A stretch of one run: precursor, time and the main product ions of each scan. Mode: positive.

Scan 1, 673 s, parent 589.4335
mz | norm. int.
167.990 | 8
223.210 | 10
232.077 | 9
236.052 | 11
247.205 | 11
283.262 | 56
284.261 | 10
302.164 | 8
309.120 | 52
328.101 | 8
350.979 | 7
361.251 | 8
375.034 | 9
393.213 | 12
421.352 | 10
423.469 | 7
449.280 | 100
449.402 | 6
449.521 | 8
450.274 | 30
467.298 | 9
528.520 | 11
532.470 | 27
533.447 | 8
586.534 | 21
586.620 | 8
587.545 | 37
589.431 | 59

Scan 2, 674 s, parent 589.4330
mz | norm. int.
173.115 | 15
223.148 | 12
224.233 | 7
239.165 | 7
283.259 | 14
284.261 | 5
291.264 | 14
297.075 | 16
302.276 | 10
309.118 | 25
325.318 | 18
350.165 | 7
408.447 | 8
423.452 | 5
449.277 | 100
489.363 | 7
532.473 | 9
533.480 | 14
555.419 | 11
556.518 | 5
559.514 | 13
570.547 | 8
586.538 | 47
587.405 | 5
587.497 | 15
587.565 | 37
587.630 | 7
589.430 | 91

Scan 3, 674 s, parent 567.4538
mz | norm. int.
175.015 | 100
204.000 | 9
231.079 | 96
232.076 | 14
237.126 | 13
252.231 | 18
267.275 | 11
282.277 | 13
294.183 | 11
296.293 | 15
298.274 | 13
309.191 | 13
310.313 | 21
317.062 | 13
361.337 | 10
385.278 | 17
400.205 | 14
453.475 | 8
460.437 | 10
494.502 | 12
508.528 | 9
564.500 | 17
564.563 | 31
564.708 | 11
565.330 | 12
565.396 | 11
565.497 | 13
565.555 | 30

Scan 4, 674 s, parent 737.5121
mz | norm. int.
177.059 | 5
203.067 | 5
204.001 | 5
216.050 | 5
218.123 | 4
251.170 | 6
255.206 | 5
288.192 | 5
327.298 | 5
328.209 | 5
362.349 | 5
369.313 | 5
371.147 | 7
400.237 | 5
656.493 | 6
669.528 | 6
693.527 | 25
694.526 | 13
696.526 | 5
733.711 | 5
734.489 | 7
734.574 | 9
734.652 | 6
734.987 | 5
735.494 | 12
735.544 | 8
735.758 | 5
737.508 | 100

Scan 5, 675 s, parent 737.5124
mz | norm. int.
178.122 | 9
187.005 | 7
190.014 | 11
197.070 | 7
221.072 | 11
221.160 | 8
235.094 | 13
252.170 | 10
271.107 | 10
278.255 | 10
297.150 | 8
317.175 | 8
326.205 | 8
351.300 | 9
362.339 | 7
397.244 | 7
399.385 | 10
575.520 | 8
605.381 | 9
669.510 | 9
670.525 | 9
674.703 | 7
693.527 | 19
694.512 | 12
734.512 | 24
735.499 | 10
735.532 | 7
737.511 | 100

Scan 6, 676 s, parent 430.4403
mz | norm. int.
204.165 | 5
216.123 | 4
232.204 | 3
283.148 | 3
428.418 | 14
430.441 | 100

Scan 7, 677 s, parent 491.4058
mz | norm. int.
281.002 | 11
320.802 | 12
338.190 | 7
364.176 | 16
386.345 | 6
455.279 | 12
456.275 | 9
470.492 | 14
471.470 | 14
488.392 | 21
489.275 | 9
489.313 | 8
489.383 | 14
489.506 | 18
491.411 | 100

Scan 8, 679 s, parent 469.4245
mz | norm. int.
192.192 | 55
209.192 | 86
241.216 | 100
288.277 | 49
306.307 | 40
336.317 | 27
384.253 | 43
409.464 | 88
466.445 | 38
467.242 | 43
467.539 | 40
469.431 | 66

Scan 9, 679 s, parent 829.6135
mz | norm. int.
168.123 | 6
173.108 | 9
187.150 | 7
197.081 | 11
207.115 | 12
233.944 | 9
313.144 | 7
324.244 | 9
340.248 | 8
370.288 | 9
453.278 | 6
459.229 | 8
463.317 | 7
477.318 | 13
481.375 | 12
485.297 | 8
495.264 | 7
553.313 | 8
671.436 | 7
685.452 | 6
697.441 | 6
718.504 | 6
755.462 | 7
826.059 | 11
826.624 | 14
827.434 | 10
827.605 | 7
829.624 | 100

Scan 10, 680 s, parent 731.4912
mz | norm. int.
215.054 | 10
223.185 | 8
256.133 | 9
340.158 | 11
371.237 | 9
382.195 | 9
410.394 | 11
439.198 | 10
495.259 | 15
497.274 | 10
551.333 | 39
607.389 | 24
608.388 | 10
663.457 | 27
664.446 | 8
679.447 | 8
685.443 | 14
686.441 | 100
687.436 | 65
688.435 | 39
695.549 | 18
701.495 | 9
704.449 | 12
727.550 | 17
728.513 | 18
728.671 | 10
729.579 | 11
729.661 | 14

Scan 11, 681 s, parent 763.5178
mz | norm. int.
187.070 | 38
239.092 | 22
299.065 | 35
429.272 | 29
452.284 | 28
495.272 | 72
503.336 | 25
551.333 | 62
552.330 | 33
575.490 | 27
607.398 | 38
607.621 | 23
635.334 | 53
637.343 | 34
664.319 | 59
664.451 | 31
665.328 | 33
696.312 | 28
705.328 | 27
721.457 | 28
725.549 | 100
726.549 | 46
727.542 | 26
759.588 | 28
760.608 | 41
761.577 | 30
761.789 | 24
763.521 | 41

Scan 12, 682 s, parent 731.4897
mz | norm. int.
201.160 | 11
220.097 | 14
267.144 | 12
329.191 | 12
346.259 | 12
373.212 | 12
427.260 | 13
438.279 | 11
495.269 | 38
496.250 | 11
546.361 | 12
551.324 | 40
596.895 | 12
607.395 | 44
608.394 | 33
662.453 | 16
663.456 | 22
686.444 | 49
687.440 | 100
688.447 | 40
689.479 | 11
695.534 | 30
696.521 | 15
727.998 | 13
728.498 | 15
728.550 | 17
729.565 | 33
729.613 | 19

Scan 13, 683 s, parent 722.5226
mz | norm. int.
175.114 | 2
223.139 | 3
309.286 | 3
382.259 | 2
454.265 | 3
495.264 | 23
496.259 | 4
551.328 | 50
552.329 | 22
553.334 | 6
607.389 | 48
608.400 | 12
609.393 | 5
654.493 | 2
663.442 | 16
666.450 | 2
685.434 | 100
685.507 | 6
686.441 | 5
686.527 | 5
689.585 | 2
719.416 | 24
720.424 | 26

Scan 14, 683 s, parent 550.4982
mz | norm. int.
177.166 | 20
187.143 | 23
189.167 | 21
196.174 | 31
210.185 | 33
210.266 | 18
222.189 | 32
257.225 | 22
262.214 | 13
278.246 | 18
280.249 | 14
283.259 | 22
295.307 | 15
296.294 | 76
306.283 | 15
310.329 | 17
342.288 | 14
346.310 | 18
356.992 | 22
412.351 | 15
422.466 | 22
521.524 | 14
529.531 | 14
531.539 | 13
547.572 | 15
548.368 | 16
548.519 | 40
550.497 | 100

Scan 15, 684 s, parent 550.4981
mz | norm. int.
180.173 | 11
182.153 | 13
189.161 | 10
191.176 | 8
196.169 | 9
210.187 | 39
215.179 | 8
217.194 | 15
222.187 | 29
227.180 | 10
245.233 | 10
264.229 | 9
268.221 | 9
278.251 | 18
296.295 | 97
297.301 | 10
298.293 | 10
329.309 | 8
330.275 | 10
383.218 | 8
398.392 | 8
414.371 | 10
468.421 | 11
508.455 | 11
536.743 | 8
547.562 | 10
548.518 | 16
550.502 | 100

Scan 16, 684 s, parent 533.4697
mz | norm. int.
167.990 | 7
179.139 | 7
185.153 | 8
232.996 | 6
235.271 | 4
268.258 | 8
271.267 | 3
275.028 | 6
280.286 | 5
281.249 | 6
281.268 | 7
281.296 | 20
282.279 | 100
294.277 | 45
299.303 | 4
310.313 | 4
315.145 | 6
401.235 | 5
484.448 | 4
502.489 | 5
505.504 | 5
514.495 | 4
530.479 | 10
533.473 | 10

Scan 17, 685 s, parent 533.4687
mz | norm. int.
249.132 | 14
277.200 | 16
280.262 | 11
281.299 | 30
282.278 | 100
294.283 | 26
299.299 | 8
333.283 | 11
365.132 | 9
422.479 | 6
477.396 | 19
485.359 | 10
499.462 | 12
500.487 | 12
530.450 | 5
531.465 | 20
531.536 | 6
531.593 | 6

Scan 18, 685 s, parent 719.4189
mz | norm. int.
318.209 | 6
343.017 | 5
371.242 | 4
393.179 | 7
427.242 | 4
438.386 | 4
440.293 | 5
476.362 | 5
480.240 | 4
491.404 | 4
495.275 | 8
496.264 | 4
551.334 | 12
552.341 | 5
589.482 | 5
596.302 | 4
607.380 | 17
608.393 | 5
620.602 | 6
681.511 | 13
685.509 | 14
715.497 | 4
715.562 | 18
715.700 | 5
716.148 | 8
716.557 | 21
717.592 | 19
719.419 | 100

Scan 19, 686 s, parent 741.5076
mz | norm. int.
177.130 | 3
183.045 | 3
217.014 | 2
221.184 | 3
241.089 | 3
246.233 | 3
265.257 | 3
270.240 | 3
296.174 | 3
330.214 | 3
342.147 | 3
408.365 | 2
438.408 | 3
445.169 | 3
470.431 | 3
551.323 | 3
632.469 | 3
670.507 | 3
685.468 | 3
686.426 | 3
703.505 | 3
710.583 | 3
726.681 | 3
737.605 | 3
738.679 | 4
739.508 | 3
739.561 | 8
741.505 | 100

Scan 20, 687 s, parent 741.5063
mz | norm. int.
189.174 | 3
196.095 | 5
213.121 | 4
230.147 | 3
235.097 | 8
243.209 | 3
286.270 | 5
287.152 | 4
326.205 | 3
327.153 | 3
329.240 | 3
347.214 | 3
353.154 | 3
422.299 | 3
493.246 | 3
497.276 | 3
511.224 | 3
537.363 | 3
544.514 | 3
615.379 | 4
685.458 | 7
685.499 | 3
699.974 | 4
725.621 | 3
738.577 | 6
739.567 | 3
739.640 | 4
741.503 | 100

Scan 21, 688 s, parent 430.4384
mz | norm. int.
246.223 | 2
293.168 | 5
307.242 | 3
347.310 | 3
386.363 | 4
428.379 | 4
428.426 | 3
430.437 | 100

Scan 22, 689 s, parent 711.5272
mz | norm. int.
183.063 | 48
187.049 | 16
215.142 | 11
215.183 | 13
217.105 | 16
233.105 | 11
249.109 | 12
270.163 | 11
302.177 | 25
342.247 | 12
353.106 | 16
393.317 | 17
400.284 | 14
419.280 | 17
430.341 | 30
434.240 | 12
467.234 | 14
479.231 | 11
552.346 | 17
601.406 | 12
670.509 | 13
694.529 | 12
697.436 | 32
698.428 | 21
708.586 | 30
709.516 | 23
709.606 | 18
711.519 | 100

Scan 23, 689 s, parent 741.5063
mz | norm. int.
196.123 | 2
235.099 | 2
247.143 | 2
249.137 | 2
266.164 | 4
266.218 | 2
295.260 | 2
309.131 | 2
312.272 | 2
315.184 | 2
328.198 | 2
333.272 | 2
352.294 | 2
371.235 | 2
416.211 | 2
447.342 | 2
473.282 | 2
551.507 | 2
670.509 | 2
673.555 | 2
685.445 | 2
737.553 | 2
738.627 | 2
738.691 | 2
739.537 | 4
739.681 | 2
739.727 | 3
741.507 | 100

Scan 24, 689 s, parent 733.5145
mz | norm. int.
173.138 | 7
187.080 | 3
205.047 | 3
206.108 | 3
209.117 | 4
220.006 | 3
241.082 | 3
255.219 | 4
256.065 | 3
259.243 | 3
278.126 | 4
292.224 | 3
307.263 | 10
431.350 | 3
448.359 | 4
492.446 | 4
597.270 | 3
669.510 | 4
673.556 | 9
674.566 | 4
695.530 | 21
696.534 | 14
697.568 | 7
730.584 | 8
731.570 | 5
731.635 | 4
731.733 | 5
733.517 | 100

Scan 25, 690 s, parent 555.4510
mz | norm. int.
224.069 | 13
227.038 | 9
258.228 | 11
261.116 | 18
262.127 | 23
275.144 | 10
277.142 | 9
297.292 | 10
299.059 | 8
300.062 | 12
352.285 | 7
355.074 | 7
358.072 | 11
362.153 | 9
401.277 | 38
402.285 | 6
415.291 | 26
466.368 | 7
498.434 | 6
500.284 | 11
527.499 | 11
551.625 | 8
552.477 | 12
552.540 | 9
552.634 | 7
553.451 | 9
553.552 | 10
555.445 | 100

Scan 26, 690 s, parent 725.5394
mz | norm. int.
177.165 | 5
198.082 | 5
199.159 | 5
221.079 | 4
265.145 | 4
283.262 | 6
324.279 | 4
427.253 | 6
429.275 | 5
430.281 | 5
464.341 | 4
551.336 | 6
564.375 | 4
595.049 | 4
607.377 | 5
625.512 | 4
669.512 | 13
670.501 | 4
685.429 | 20
685.496 | 4
686.431 | 5
686.510 | 5
686.529 | 5
687.518 | 6
722.735 | 5
723.536 | 8
723.629 | 5
725.542 | 100

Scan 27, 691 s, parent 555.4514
mz | norm. int.
223.062 | 24
226.065 | 10
261.115 | 20
269.007 | 21
282.286 | 14
285.008 | 10
292.259 | 15
299.062 | 18
300.284 | 14
329.205 | 15
339.206 | 12
355.062 | 13
401.272 | 66
401.462 | 7
402.275 | 19
415.256 | 14
415.295 | 82
472.399 | 15
480.493 | 20
485.389 | 12
494.340 | 5
521.483 | 10
539.539 | 15
552.553 | 26
552.625 | 16
553.463 | 18
553.554 | 28
555.450 | 100

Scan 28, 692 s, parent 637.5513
mz | norm. int.
197.149 | 12
220.175 | 13
221.950 | 11
237.222 | 12
308.292 | 13
324.261 | 16
333.288 | 20
339.298 | 32
347.305 | 22
349.285 | 54
351.301 | 44
352.279 | 43
355.298 | 11
366.309 | 13
367.294 | 21
368.285 | 11
369.318 | 23
370.316 | 26
371.324 | 23
379.308 | 11
383.327 | 100
385.308 | 53
387.318 | 34
401.340 | 36
402.333 | 17
403.320 | 42
623.552 | 14
634.586 | 13

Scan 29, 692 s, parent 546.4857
mz | norm. int.
168.998 | 5
245.107 | 7
245.245 | 9
257.155 | 4
401.198 | 3
436.491 | 4
450.466 | 3
476.303 | 4
503.410 | 5
512.508 | 4
517.471 | 2
527.533 | 9
544.486 | 4
544.529 | 4
546.489 | 100

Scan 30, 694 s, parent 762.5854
mz | norm. int.
197.083 | 7
210.079 | 8
215.178 | 6
223.087 | 6
240.150 | 7
359.033 | 8
364.216 | 6
380.210 | 6
419.264 | 6
447.289 | 6
448.281 | 6
448.336 | 8
492.325 | 6
494.344 | 11
520.325 | 6
592.706 | 7
604.443 | 10
605.451 | 9
606.473 | 16
607.487 | 8
650.458 | 21
651.476 | 8
695.526 | 6
725.537 | 100
726.540 | 49
727.540 | 11
759.576 | 12
762.588 | 94

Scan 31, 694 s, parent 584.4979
mz | norm. int.
175.014 | 9
206.093 | 8
231.073 | 14
233.229 | 14
294.284 | 11
295.258 | 13
300.218 | 8
331.319 | 9
362.343 | 10
402.275 | 10
424.065 | 8
449.546 | 8
455.973 | 9
491.487 | 7
504.500 | 9
514.402 | 16
564.537 | 9
566.556 | 17
581.542 | 8
581.589 | 10
581.764 | 4
582.507 | 10
582.557 | 6
584.498 | 100

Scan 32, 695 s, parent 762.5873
mz | norm. int.
197.082 | 16
205.087 | 6
217.142 | 7
231.097 | 11
237.107 | 6
251.095 | 7
315.163 | 7
337.285 | 7
359.032 | 6
409.208 | 6
448.334 | 12
462.036 | 6
493.333 | 8
538.358 | 6
604.455 | 10
606.469 | 31
607.485 | 11
650.460 | 32
650.660 | 6
695.539 | 7
696.553 | 7
725.539 | 100
726.545 | 43
727.548 | 14
758.559 | 8
759.518 | 7
760.633 | 9
762.586 | 96

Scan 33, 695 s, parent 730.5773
mz | norm. int.
187.131 | 22
202.102 | 21
237.116 | 19
272.130 | 24
274.145 | 19
290.188 | 22
292.189 | 17
302.107 | 20
372.247 | 19
406.369 | 21
421.289 | 21
464.350 | 23
494.360 | 21
505.339 | 17
666.504 | 20
669.519 | 24
669.593 | 18
670.514 | 20
673.422 | 22
681.531 | 19
686.440 | 23
695.533 | 29
697.525 | 39
698.560 | 25
726.547 | 48
727.633 | 31
728.591 | 100
730.578 | 90

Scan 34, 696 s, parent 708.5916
mz | norm. int.
173.091 | 16
225.112 | 9
227.165 | 11
261.223 | 12
315.185 | 8
365.314 | 9
375.301 | 18
376.301 | 11
377.300 | 8
393.309 | 18
394.298 | 12
394.331 | 8
397.344 | 9
411.318 | 39
412.318 | 19
429.322 | 28
430.329 | 9
590.476 | 20
591.482 | 15
669.521 | 31
670.510 | 22
687.556 | 16
688.532 | 10
704.567 | 17
705.558 | 100
706.576 | 18
706.727 | 11
708.589 | 35

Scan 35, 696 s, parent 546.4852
mz | norm. int.
264.244 | 12
308.293 | 14
340.285 | 5
346.313 | 15
471.466 | 11
485.490 | 14
486.501 | 9
503.279 | 12
512.490 | 26
513.495 | 16
526.521 | 8
543.525 | 14
544.325 | 18
544.524 | 16
546.489 | 100

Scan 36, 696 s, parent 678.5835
mz | norm. int.
217.192 | 2
235.206 | 4
261.254 | 2
321.287 | 5
322.269 | 3
331.277 | 5
339.299 | 19
340.283 | 5
348.324 | 3
349.285 | 44
350.269 | 12
367.295 | 31
368.280 | 26
369.282 | 2
377.312 | 4
385.305 | 100
386.302 | 14
403.316 | 53
404.316 | 5
411.358 | 14
433.343 | 4
452.337 | 3
551.325 | 5
645.553 | 6
646.544 | 4
663.564 | 9
664.555 | 5
675.574 | 2

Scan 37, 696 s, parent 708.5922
mz | norm. int.
185.134 | 8
279.273 | 9
333.211 | 8
375.284 | 10
393.313 | 16
394.295 | 13
408.311 | 10
411.317 | 54
411.372 | 11
413.290 | 10
413.324 | 9
429.269 | 12
429.326 | 28
590.489 | 14
591.484 | 21
592.491 | 9
648.594 | 11
669.515 | 26
670.542 | 11
671.679 | 8
687.534 | 13
690.564 | 10
704.563 | 19
705.568 | 100
705.810 | 13
706.558 | 11
706.614 | 13
708.598 | 35

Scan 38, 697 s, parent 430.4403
mz | norm. int.
249.220 | 9
258.186 | 7
259.107 | 8
279.899 | 6
369.235 | 7
372.349 | 11
386.377 | 13
428.393 | 25
428.509 | 7
430.438 | 100

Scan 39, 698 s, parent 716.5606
mz | norm. int.
220.137 | 39
224.128 | 45
237.133 | 33
242.089 | 29
251.164 | 26
261.125 | 30
302.199 | 36
320.179 | 38
327.293 | 25
355.339 | 26
386.306 | 27
399.253 | 43
413.271 | 25
433.286 | 41
435.329 | 24
471.281 | 27
589.670 | 25
601.488 | 88
603.513 | 25
646.483 | 27
655.611 | 24
681.514 | 33
682.507 | 32
698.523 | 38
713.536 | 66
714.536 | 31
714.639 | 100
716.564 | 91

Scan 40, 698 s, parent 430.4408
mz | norm. int.
185.057 | 5
216.135 | 4
218.172 | 4
233.184 | 3
242.160 | 5
250.147 | 3
272.158 | 3
276.290 | 5
370.358 | 4
373.318 | 3
428.241 | 2
428.344 | 4
428.384 | 11
428.424 | 12
430.438 | 100

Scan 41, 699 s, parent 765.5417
mz | norm. int.
234.152 | 3
239.109 | 2
262.152 | 2
467.302 | 2
470.302 | 2
490.305 | 2
492.326 | 3
494.339 | 4
504.398 | 2
538.333 | 3
551.417 | 2
605.450 | 2
606.466 | 3
607.497 | 2
608.482 | 3
650.461 | 10
651.465 | 5
695.528 | 4
696.550 | 2
725.540 | 10
726.539 | 9
727.547 | 5
733.502 | 2
735.520 | 4
762.588 | 31
763.532 | 10
763.589 | 19
765.540 | 100

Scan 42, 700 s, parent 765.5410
mz | norm. int.
197.100 | 5
308.295 | 3
324.137 | 4
336.218 | 4
421.988 | 4
425.275 | 3
494.394 | 3
538.338 | 5
604.479 | 4
606.478 | 7
607.464 | 7
650.464 | 5
651.464 | 8
691.515 | 3
695.559 | 3
699.598 | 4
705.525 | 3
711.519 | 5
725.539 | 27
726.540 | 30
727.548 | 16
733.512 | 5
762.524 | 3
762.594 | 25
763.523 | 13
763.592 | 30
763.839 | 4
765.547 | 100

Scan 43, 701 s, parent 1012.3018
mz | norm. int.
223.063 | 12
225.045 | 11
225.067 | 9
237.079 | 57
238.082 | 12
281.052 | 11
285.006 | 14
297.080 | 9
297.129 | 7
299.063 | 29
300.059 | 12
311.100 | 7
341.020 | 9
355.070 | 100
356.071 | 37
357.067 | 18
359.031 | 44
360.031 | 18
361.024 | 11
371.101 | 31
372.109 | 12
373.089 | 9
415.037 | 14
429.090 | 38
430.095 | 19
431.088 | 10
445.120 | 12
447.113 | 7

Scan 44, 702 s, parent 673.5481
mz | norm. int.
178.087 | 3
217.198 | 3
234.179 | 4
263.233 | 3
275.175 | 3
332.287 | 3
337.125 | 4
373.283 | 3
377.319 | 8
386.312 | 3
391.283 | 4
393.299 | 3
395.327 | 4
399.287 | 3
417.260 | 3
559.468 | 21
560.472 | 7
600.648 | 3
603.465 | 3
655.564 | 3
656.537 | 9
656.987 | 3
657.532 | 5
658.527 | 3
670.517 | 12
670.550 | 9
671.416 | 6
673.550 | 100

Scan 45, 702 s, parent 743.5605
mz | norm. int.
197.091 | 51
199.149 | 38
203.071 | 100
213.126 | 34
217.190 | 39
223.123 | 32
229.198 | 52
234.114 | 40
235.096 | 73
243.098 | 35
243.137 | 39
245.120 | 46
259.249 | 81
261.112 | 80
281.147 | 56
311.300 | 36
313.281 | 36
327.280 | 34
337.251 | 32
341.318 | 37
383.367 | 57
551.339 | 51
657.682 | 32
708.624 | 45
711.526 | 73
740.557 | 45
741.527 | 83
741.614 | 39

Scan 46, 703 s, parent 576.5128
mz | norm. int.
176.156 | 15
177.161 | 17
186.114 | 12
187.146 | 14
189.164 | 31
201.170 | 28
203.182 | 23
206.198 | 12
215.178 | 17
217.196 | 13
220.163 | 13
227.171 | 14
229.194 | 13
230.190 | 22
243.210 | 16
245.225 | 14
259.254 | 19
262.217 | 13
276.231 | 15
283.260 | 16
285.270 | 12
299.277 | 21
317.262 | 13
482.423 | 12
558.524 | 13
573.450 | 13
573.509 | 100
574.521 | 47

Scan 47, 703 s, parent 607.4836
mz | norm. int.
183.072 | 9
191.114 | 10
215.046 | 100
216.052 | 30
227.176 | 13
271.110 | 69
272.116 | 9
283.182 | 7
283.257 | 6
333.284 | 8
338.266 | 8
343.208 | 10
355.054 | 14
355.289 | 6
420.000 | 6
437.493 | 8
463.503 | 6
485.130 | 6
505.367 | 9
509.596 | 8
544.517 | 6
559.522 | 8
572.519 | 6
573.541 | 7
582.600 | 10
604.511 | 7
605.553 | 6
605.707 | 7

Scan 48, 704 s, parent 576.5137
mz | norm. int.
168.082 | 7
175.150 | 13
178.164 | 7
191.181 | 7
191.210 | 9
203.176 | 10
221.174 | 7
231.193 | 7
233.227 | 8
237.209 | 7
257.223 | 15
262.217 | 8
293.236 | 8
296.283 | 10
308.301 | 13
321.171 | 7
322.255 | 7
346.309 | 8
494.451 | 7
503.433 | 8
543.437 | 8
545.289 | 7
559.481 | 8
572.502 | 10
573.503 | 100
574.511 | 53
574.641 | 7
576.510 | 19

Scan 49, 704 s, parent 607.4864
mz | norm. int.
215.046 | 82
216.051 | 16
218.055 | 7
222.216 | 8
271.108 | 100
272.117 | 20
273.112 | 7
289.125 | 27
309.274 | 5
333.283 | 8
345.268 | 5
355.070 | 15
355.309 | 8
382.326 | 5
411.280 | 7
414.361 | 6
418.241 | 6
423.469 | 5
429.153 | 7
526.463 | 7
544.504 | 5
548.419 | 9
587.539 | 6
588.485 | 5
603.397 | 6
604.578 | 27
605.396 | 8
605.589 | 12

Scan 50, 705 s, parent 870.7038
mz | norm. int.
289.254 | 2
291.265 | 3
307.264 | 87
307.757 | 2
308.264 | 16
309.279 | 100
310.285 | 12
311.302 | 2
319.183 | 2
382.356 | 3
451.346 | 2
697.470 | 2
774.596 | 2
799.951 | 3
806.142 | 3
817.563 | 3
850.492 | 2

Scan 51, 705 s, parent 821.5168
mz | norm. int.
215.129 | 10
217.108 | 12
259.241 | 6
270.098 | 7
283.078 | 8
350.205 | 10
377.315 | 6
445.299 | 6
466.809 | 9
474.403 | 9
552.336 | 8
655.602 | 8
669.575 | 7
702.470 | 6
714.500 | 100
715.498 | 34
716.497 | 14
717.525 | 8
718.268 | 7
729.533 | 26
730.516 | 20
731.524 | 26
734.523 | 7
745.520 | 7
765.564 | 18
766.533 | 11
818.844 | 8
819.597 | 10

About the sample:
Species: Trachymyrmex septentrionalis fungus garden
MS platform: maXis
Sample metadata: method: C18 reversed phase, ESI, maXis Q-TOF; extract: dichloromethane/methanol; material: fungus garden
Study: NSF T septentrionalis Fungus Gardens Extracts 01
